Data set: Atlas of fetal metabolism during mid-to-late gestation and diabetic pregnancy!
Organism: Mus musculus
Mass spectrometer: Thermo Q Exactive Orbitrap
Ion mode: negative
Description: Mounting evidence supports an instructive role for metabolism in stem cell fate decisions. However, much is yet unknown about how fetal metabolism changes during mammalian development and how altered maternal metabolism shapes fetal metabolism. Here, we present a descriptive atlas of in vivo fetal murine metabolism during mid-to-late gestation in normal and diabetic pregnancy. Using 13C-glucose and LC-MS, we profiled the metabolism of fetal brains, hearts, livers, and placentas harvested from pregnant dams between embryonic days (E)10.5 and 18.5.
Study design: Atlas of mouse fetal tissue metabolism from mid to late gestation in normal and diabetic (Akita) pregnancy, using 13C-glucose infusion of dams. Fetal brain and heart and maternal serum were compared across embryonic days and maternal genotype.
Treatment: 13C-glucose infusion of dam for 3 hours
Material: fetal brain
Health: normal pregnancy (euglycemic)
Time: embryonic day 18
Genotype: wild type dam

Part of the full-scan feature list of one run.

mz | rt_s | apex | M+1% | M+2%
384.8032 | 847 | 1.3e4 | - | -
182.9302 | 851 | 4.5e4 | - | -
94.9689 | 854 | 1.8e4 | - | -
141.9651 | 858 | 1.9e4 | - | -
190.9179 | 858 | 1.8e4 | - | -
313.9305 | 858 | 1.3e4 | - | -
182.9357 | 861 | 8.3e4 | - | -
172.9753 | 861 | 2.5e4 | - | -
172.9162 | 861 | 2.1e4 | - | -
174.9402 | 861 | 1.7e4 | - | -
305.9940 | 861 | 1.3e4 | - | -
150.9368 | 865 | 1.6e4 | - | -
148.9606 | 868 | 3.9e4 | - | -
182.9815 | 868 | 1.9e4 | - | -
134.9806 | 872 | 1.1e4 | - | -
235.9530 | 875 | 7.0e4 | - | -
188.9535 | 875 | 2.6e4 | - | -
174.9733 | 875 | 9.9e3 | - | -
398.8237 | 879 | 6.2e4 | - | -
214.9330 | 879 | 2.5e4 | - | -
209.8923 | 879 | 2.1e4 | - | -
76.9900 | 879 | 1.6e4 | - | -
198.9079 | 879 | 1.2e4 | - | -
140.9643 | 883 | 1.6e5 | - | -
212.9496 | 883 | 1.9e4 | - | -
420.8055 | 883 | 1.4e4 | - | -
198.9485 | 883 | 1.2e4 | - | -
184.9368 | 883 | 1.1e4 | - | -
156.9419 | 886 | 1.8e5 | - | -
182.9301 | 886 | 4.4e4 | - | -
182.9991 | 886 | 1.7e4 | - | -
430.8721 | 886 | 9.5e3 | - | -
182.9911 | 890 | 7.3e4 | - | -
132.9830 | 890 | 3.9e4 | - | -
330.9213 | 890 | 1.7e4 | - | -
75.9932 | 890 | 1.4e4 | - | -
284.0482 | 890 | 1.1e4 | - | -
372.9142 | 890 | 1.0e4 | - | -
280.9051 | 893 | 3.0e4 | - | -
185.1173 | 893 | 9.2e3 | - | -
142.9619 | 897 | 2.4e4 | - | -
372.8757 | 897 | 2.3e4 | - | -
152.9823 | 897 | 1.7e4 | - | -
328.9245 | 900 | 1.8e5 | - | -
272.9161 | 900 | 1.4e4 | - | -
184.9370 | 900 | 1.3e4 | - | -
182.9263 | 900 | 1.1e4 | - | -
330.8591 | 900 | 9.1e3 | - | -
182.9305 | 904 | 3.9e4 | - | -
256.8902 | 904 | 2.0e4 | - | -
182.8979 | 907 | 9.6e4 | - | -
184.8932 | 907 | 3.1e4 | - | -
185.0245 | 907 | 1.8e4 | - | -
348.8608 | 907 | 1.3e4 | - | -
388.8532 | 907 | 1.3e4 | - | -
270.8926 | 907 | 1.1e4 | - | -
114.0183 | 907 | 9.3e3 | - | -
314.8856 | 911 | 7.7e4 | - | -
252.9434 | 911 | 2.1e4 | - | -
350.8939 | 911 | 1.4e4 | - | -
232.9364 | 911 | 9.8e3 | - | -
354.9034 | 911 | 9.3e3 | - | -
276.9257 | 914 | 1.3e4 | - | -
329.9239 | 918 | 2.7e4 | - | -
154.9710 | 918 | 1.8e4 | - | -
232.9489 | 918 | 9.9e3 | - | -
183.0297 | 921 | 8.9e4 | - | -
182.8995 | 921 | 5.8e4 | - | -
392.8629 | 921 | 3.0e4 | - | -
185.0270 | 921 | 3.0e4 | - | -
251.9467 | 921 | 2.1e4 | - | -
95.0042 | 921 | 2.0e4 | - | -
312.9098 | 921 | 1.3e4 | - | -
498.8265 | 921 | 1.1e4 | - | -
166.1101 | 921 | 9.5e3 | - | -
172.9692 | 925 | 1.8e5 | - | -
414.8445 | 925 | 2.5e4 | 25 | -
238.9480 | 925 | 2.1e4 | - | -
315.8849 | 925 | 1.4e4 | - | -
394.8589 | 925 | 1.4e4 | - | -
410.8349 | 925 | 1.0e4 | - | -
154.9585 | 929 | 4.1e4 | - | -
192.9749 | 929 | 1.5e4 | - | -
328.8869 | 929 | 1.3e4 | - | -
316.8817 | 932 | 1.1e4 | - | -
282.9045 | 932 | 9.5e3 | - | -
436.8258 | 936 | 1.3e4 | - | -
304.9197 | 936 | 1.3e4 | - | -
254.9308 | 936 | 1.0e4 | - | -
254.9186 | 939 | 1.2e5 | - | -
370.8921 | 939 | 1.0e4 | - | -
183.0276 | 943 | 9.4e4 | - | -
354.8781 | 943 | 5.3e4 | - | -
336.8676 | 943 | 2.8e4 | - | -
95.0035 | 943 | 2.0e4 | - | -
316.0442 | 946 | 1.2e4 | - | -
256.9155 | 946 | 1.0e4 | - | -
182.8967 | 953 | 8.7e4 | - | -
123.9451 | 953 | 1.9e4 | - | -
234.9319 | 953 | 1.7e4 | - | -
222.9143 | 957 | 1.4e5 | - | -
224.9149 | 957 | 4.6e4 | - | -
182.9389 | 957 | 3.4e4 | - | -
227.9151 | 957 | 1.8e4 | - | -
346.8764 | 957 | 1.5e4 | - | -
255.9181 | 957 | 1.4e4 | - | -
180.9571 | 960 | 1.4e5 | - | -
194.9514 | 960 | 1.0e5 | - | -
290.0288 | 960 | 3.8e4 | - | -
234.9442 | 960 | 3.6e4 | - | -
272.0184 | 960 | 2.4e4 | - | -
276.9008 | 960 | 2.2e4 | - | -
344.8522 | 960 | 1.6e4 | - | -
520.8088 | 960 | 1.5e4 | - | -
442.8304 | 960 | 1.4e4 | - | -
271.9075 | 960 | 1.3e4 | - | -
412.8476 | 960 | 1.0e4 | - | -
160.0239 | 960 | 9.8e3 | - | -
312.8757 | 960 | 9.8e3 | - | -
240.8889 | 960 | 9.6e3 | - | -
220.8863 | 960 | 9.3e3 | - | -
182.8994 | 964 | 7.2e4 | - | -
376.8600 | 964 | 3.9e4 | - | -
184.8953 | 964 | 2.4e4 | - | -
320.8902 | 964 | 1.7e4 | - | -
300.9037 | 964 | 1.5e4 | - | -
308.8814 | 964 | 1.2e4 | - | -
226.9532 | 964 | 1.2e4 | - | -
156.9508 | 964 | 1.2e4 | - | -
340.8603 | 964 | 9.2e3 | - | -
312.0107 | 967 | 4.8e4 | - | -
206.9365 | 967 | 3.4e4 | - | -
260.9231 | 967 | 2.4e4 | - | -
323.8736 | 967 | 1.5e4 | - | -
95.0043 | 967 | 1.5e4 | - | -
299.8875 | 967 | 1.4e4 | - | -
258.9474 | 967 | 1.3e4 | - | -
355.8775 | 967 | 1.3e4 | - | -
138.9816 | 967 | 1.1e4 | - | -
356.0002 | 967 | 9.9e3 | - | -
294.9110 | 971 | 3.8e4 | - | -
306.8967 | 971 | 3.8e4 | - | -
181.9577 | 971 | 1.9e4 | - | -
224.9471 | 971 | 1.8e4 | - | -
330.9118 | 971 | 1.3e4 | - | -
304.8601 | 971 | 1.1e4 | - | -
346.8443 | 971 | 9.2e3 | - | -
280.8727 | 971 | 9.1e3 | - | -
246.9293 | 974 | 1.5e5 | 12 | 17
262.9074 | 974 | 5.4e4 | - | -
288.8861 | 974 | 4.5e4 | - | -
300.9161 | 974 | 2.8e4 | - | -
189.9577 | 974 | 2.4e4 | - | -
247.9114 | 974 | 2.3e4 | - | -
460.8423 | 974 | 2.1e4 | - | -
342.8722 | 974 | 2.0e4 | - | -
316.8926 | 974 | 1.9e4 | - | -
229.9502 | 974 | 1.7e4 | - | -
295.9221 | 974 | 1.3e4 | - | -
208.9529 | 974 | 9.3e3 | - | -
328.8784 | 978 | 1.0e5 | - | -
312.9012 | 978 | 8.6e4 | 27 | -
377.9822 | 978 | 3.8e4 | - | -
264.9079 | 978 | 3.3e4 | - | -
448.8361 | 978 | 2.8e4 | - | -
286.9221 | 978 | 2.6e4 | - | -
426.8545 | 978 | 2.4e4 | - | -
300.8934 | 978 | 2.3e4 | - | -
335.8825 | 978 | 2.1e4 | - | -
304.9007 | 978 | 2.1e4 | - | -
417.9751 | 978 | 1.7e4 | - | -
386.8619 | 978 | 1.7e4 | - | -
429.8363 | 978 | 1.5e4 | - | -
405.8452 | 978 | 1.4e4 | - | -
548.7945 | 978 | 1.2e4 | - | -
266.9287 | 981 | 8.7e4 | - | -
182.9354 | 981 | 8.6e4 | - | -
250.9200 | 981 | 8.0e4 | - | -
394.8494 | 981 | 7.2e4 | - | -
418.8653 | 981 | 6.6e4 | - | -
332.9004 | 981 | 6.3e4 | - | -
352.8934 | 981 | 5.0e4 | - | -
434.8415 | 981 | 4.5e4 | - | -
378.8725 | 981 | 3.9e4 | - | -
239.9288 | 981 | 3.4e4 | - | -
500.8126 | 981 | 3.4e4 | - | -
370.8718 | 981 | 3.3e4 | - | -
258.9087 | 981 | 3.0e4 | - | -
421.8493 | 981 | 2.7e4 | - | -
292.9083 | 981 | 2.6e4 | - | -
524.8296 | 981 | 2.4e4 | - | -
333.8790 | 981 | 2.4e4 | - | -
318.8875 | 981 | 2.4e4 | - | -
330.8798 | 981 | 2.2e4 | - | -
606.7776 | 981 | 2.1e4 | - | -
238.9124 | 981 | 2.0e4 | - | -
398.8704 | 981 | 1.8e4 | - | -
303.9018 | 985 | 1.1e5 | - | -
336.8878 | 985 | 1.0e5 | 21 | -
344.8762 | 985 | 1.0e5 | - | -
291.8946 | 985 | 9.9e4 | - | -
364.8720 | 985 | 8.9e4 | - | -
417.8539 | 985 | 8.7e4 | - | -
397.8579 | 985 | 8.2e4 | - | -
389.8691 | 985 | 7.6e4 | - | -
372.8926 | 985 | 7.6e4 | - | -
373.8846 | 985 | 7.3e4 | - | -
311.8906 | 985 | 7.0e4 | - | -
438.8640 | 985 | 6.3e4 | - | -
283.9059 | 985 | 4.3e4 | - | -
478.8563 | 985 | 4.2e4 | - | -
306.9211 | 985 | 3.1e4 | - | -
320.9027 | 985 | 2.7e4 | - | -
432.8572 | 985 | 2.4e4 | - | -
184.9515 | 985 | 2.2e4 | - | -
436.8432 | 985 | 2.1e4 | - | -
458.8275 | 985 | 2.1e4 | - | -
170.1003 | 985 | 1.7e4 | - | -
251.4208 | 985 | 1.1e4 | - | -
356.8842 | 988 | 1.0e5 | - | -
409.8662 | 988 | 9.6e4 | - | -
495.8339 | 988 | 8.0e4 | - | -
515.8298 | 988 | 7.9e4 | - | -
450.8403 | 988 | 7.2e4 | - | -
462.8481 | 988 | 6.7e4 | - | -
548.8151 | 988 | 6.3e4 | - | -
503.8224 | 988 | 6.2e4 | - | -
523.8182 | 988 | 6.0e4 | - | -
556.8038 | 988 | 6.0e4 | - | -
366.8846 | 988 | 5.6e4 | - | -
505.8330 | 988 | 4.9e4 | - | -
568.8120 | 988 | 4.8e4 | - | -
470.8357 | 988 | 4.2e4 | - | -
452.8513 | 988 | 4.0e4 | - | -
333.8979 | 988 | 3.9e4 | - | -
576.8000 | 988 | 3.7e4 | - | -
384.8754 | 988 | 3.7e4 | - | -
386.8802 | 988 | 3.4e4 | - | -
399.8695 | 988 | 3.3e4 | - | -
346.8875 | 988 | 3.3e4 | - | -
513.8208 | 988 | 2.9e4 | - | -
555.8094 | 988 | 2.5e4 | - | -
406.8693 | 988 | 2.3e4 | - | -
103.0136 | 988 | 1.6e4 | - | -
331.8932 | 988 | 1.4e4 | - | -
546.8234 | 992 | 1.8e5 | - | -
632.7903 | 992 | 1.6e5 | - | -
484.8495 | 992 | 1.5e5 | - | -
100.9950 | 992 | 1.3e5 | - | -
378.8851 | 992 | 9.2e4 | - | -
401.3688 | 992 | 9.1e4 | - | -
908.7041 | 992 | 8.8e4 | - | -
368.3827 | 992 | 8.1e4 | 60 | -
314.8991 | 992 | 8.0e4 | - | -
526.8263 | 992 | 7.8e4 | - | -
453.8490 | 992 | 7.7e4 | - | -
348.3868 | 992 | 7.6e4 | 51 | -
601.8018 | 992 | 7.4e4 | - | -
802.7397 | 992 | 6.9e4 | - | -
707.7657 | 992 | 6.0e4 | - | -
760.7470 | 992 | 5.9e4 | - | -
538.8189 | 992 | 5.5e4 | - | -
100.9799 | 992 | 5.5e4 | - | -
652.7889 | 992 | 5.0e4 | - | -
419.8655 | 992 | 5.0e4 | - | -
613.2967 | 992 | 4.3e4 | 107 | -
485.8372 | 992 | 4.2e4 | - | -
558.8148 | 992 | 4.1e4 | - | -
749.7585 | 992 | 3.9e4 | - | -
715.7524 | 992 | 3.9e4 | - | -
813.7307 | 992 | 3.8e4 | - | -
184.9860 | 992 | 3.4e4 | - | -
591.8009 | 992 | 3.2e4 | - | -
821.7159 | 992 | 3.2e4 | - | -
580.3107 | 992 | 3.0e4 | - | -
122.9603 | 992 | 3.0e4 | - | -
664.7788 | 992 | 2.9e4 | - | -
611.7975 | 992 | 2.9e4 | - | -
758.7509 | 992 | 2.6e4 | - | -
810.7273 | 992 | 1.9e4 | - | -
463.3490 | 992 | 1.8e4 | - | -
566.8028 | 992 | 1.7e4 | - | -
399.8829 | 992 | 1.5e4 | - | -
685.7721 | 995 | 1.9e5 | - | -
654.7856 | 995 | 1.4e5 | - | -
100.9721 | 995 | 1.3e5 | - | -
771.7416 | 995 | 1.3e5 | - | -
738.7548 | 995 | 1.2e5 | - | -
277.9241 | 995 | 1.2e5 | - | -
791.7380 | 995 | 9.0e4 | - | -
182.9879 | 995 | 8.7e4 | - | -
122.9506 | 995 | 6.9e4 | - | -
122.9805 | 995 | 6.8e4 | - | -
696.7745 | 995 | 5.7e4 | - | -
844.7204 | 995 | 5.5e4 | - | -
877.7057 | 995 | 4.9e4 | - | -
609.7881 | 995 | 4.7e4 | - | -
343.8955 | 995 | 3.9e4 | - | -
768.7343 | 995 | 3.5e4 | - | -
82.9731 | 995 | 3.1e4 | - | -
560.3143 | 995 | 3.1e4 | - | -
100.9700 | 995 | 3.1e4 | - | -
81.9896 | 995 | 2.8e4 | - | -
644.7839 | 995 | 2.4e4 | - | -
295.4047 | 995 | 2.3e4 | - | -
293.9192 | 995 | 2.3e4 | - | -
101.0105 | 998 | 1.5e5 | - | -
100.9960 | 998 | 1.4e5 | - | -
620.7818 | 998 | 1.2e5 | - | -
200.9564 | 998 | 1.1e5 | - | -
134.9842 | 998 | 1.1e5 | - | -
673.7638 | 998 | 1.1e5 | - | -
182.8968 | 998 | 1.0e5 | - | -
123.0015 | 998 | 8.8e4 | - | -
726.7460 | 998 | 8.1e4 | - | -
693.7596 | 998 | 8.1e4 | 32 | -
779.7277 | 998 | 7.6e4 | - | -
268.9239 | 998 | 6.7e4 | - | -
237.9315 | 998 | 6.5e4 | - | -
746.7442 | 998 | 6.4e4 | - | -
662.7720 | 998 | 5.8e4 | - | -
640.7767 | 998 | 5.7e4 | - | -
187.9542 | 998 | 4.9e4 | - | -
160.9634 | 998 | 4.8e4 | - | -
122.9625 | 998 | 4.7e4 | - | -
246.9417 | 998 | 4.6e4 | - | -
590.8133 | 998 | 3.9e4 | - | -
188.9100 | 998 | 3.8e4 | - | -
189.0063 | 998 | 3.7e4 | - | -
100.9885 | 998 | 3.7e4 | - | -
188.9673 | 998 | 3.3e4 | - | -
253.9265 | 998 | 3.1e4 | - | -
101.9794 | 998 | 3.1e4 | - | -
874.7000 | 998 | 3.1e4 | - | -
140.9323 | 998 | 3.0e4 | - | -
184.9890 | 998 | 3.0e4 | - | -
757.7425 | 998 | 3.0e4 | - | -
166.9328 | 998 | 2.9e4 | - | -
905.6910 | 998 | 2.7e4 | - | -
100.9913 | 998 | 2.7e4 | - | -
651.7786 | 998 | 2.6e4 | - | -
166.9797 | 998 | 2.6e4 | - | -
184.9393 | 998 | 2.5e4 | - | -
144.9543 | 998 | 2.4e4 | - | -
145.0203 | 998 | 2.4e4 | - | -
184.9946 | 998 | 2.4e4 | - | -
140.9586 | 998 | 2.4e4 | - | -
144.9936 | 998 | 2.2e4 | - | -
359.8908 | 998 | 2.2e4 | - | -
99.0050 | 998 | 2.0e4 | - | -
96.9868 | 1002 | 1.7e5 | - | -
840.6975 | 1002 | 1.6e5 | - | -
734.7329 | 1002 | 1.2e5 | - | -
946.6611 | 1002 | 1.1e5 | - | -
567.7996 | 1002 | 1.1e5 | - | -
100.0002 | 1002 | 1.0e5 | - | -
587.7951 | 1002 | 9.4e4 | 18 | -
461.8361 | 1002 | 5.5e4 | - | -
124.0002 | 1002 | 5.5e4 | - | -
147.9615 | 1002 | 5.2e4 | - | -
356.9030 | 1002 | 4.5e4 | - | -
924.6779 | 1002 | 4.3e4 | - | -
178.9744 | 1002 | 4.2e4 | - | -
143.0313 | 1002 | 3.8e4 | - | -
84.9893 | 1002 | 2.9e4 | - | -
99.0413 | 1002 | 2.4e4 | - | -
164.9768 | 1002 | 2.3e4 | - | -
228.8392 | 1002 | 2.2e4 | - | -
183.0237 | 1002 | 2.1e4 | - | -
229.0227 | 1002 | 1.8e4 | - | -
168.9718 | 1002 | 1.5e4 | - | -
363.8591 | 1005 | 1.8e5 | - | -
644.7431 | 1005 | 1.3e5 | - | -
383.8554 | 1005 | 1.2e5 | - | -
562.7973 | 1005 | 1.1e5 | - | -
500.8235 | 1005 | 1.1e5 | - | -
394.8591 | 1005 | 4.8e4 | - | -
328.8874 | 1005 | 4.7e4 | - | -
372.8770 | 1005 | 4.6e4 | - | -
165.9722 | 1005 | 3.2e4 | - | -
100.9733 | 1009 | 1.5e5 | - | -
472.8070 | 1009 | 1.5e5 | - | -
538.7786 | 1009 | 1.2e5 | - | -
182.8986 | 1009 | 9.1e4 | - | -
116.9506 | 1009 | 4.1e4 | - | -
114.9999 | 1009 | 3.6e4 | - | -
253.9055 | 1009 | 3.3e4 | - | -
222.9228 | 1012 | 1.5e5 | - | -
187.9333 | 1012 | 1.2e5 | - | -
548.7452 | 1012 | 1.1e5 | - | -
178.9329 | 1012 | 1.1e5 | - | -
532.7707 | 1012 | 1.0e5 | - | -
328.8484 | 1012 | 8.5e4 | - | -
426.8072 | 1012 | 8.3e4 | - | -
388.8512 | 1012 | 8.1e4 | - | -
266.9131 | 1012 | 6.5e4 | - | -
138.8966 | 1012 | 5.8e4 | - | -
82.9733 | 1012 | 5.8e4 | - | -
116.9695 | 1012 | 4.1e4 | - | -
404.8249 | 1016 | 1.6e5 | - | -
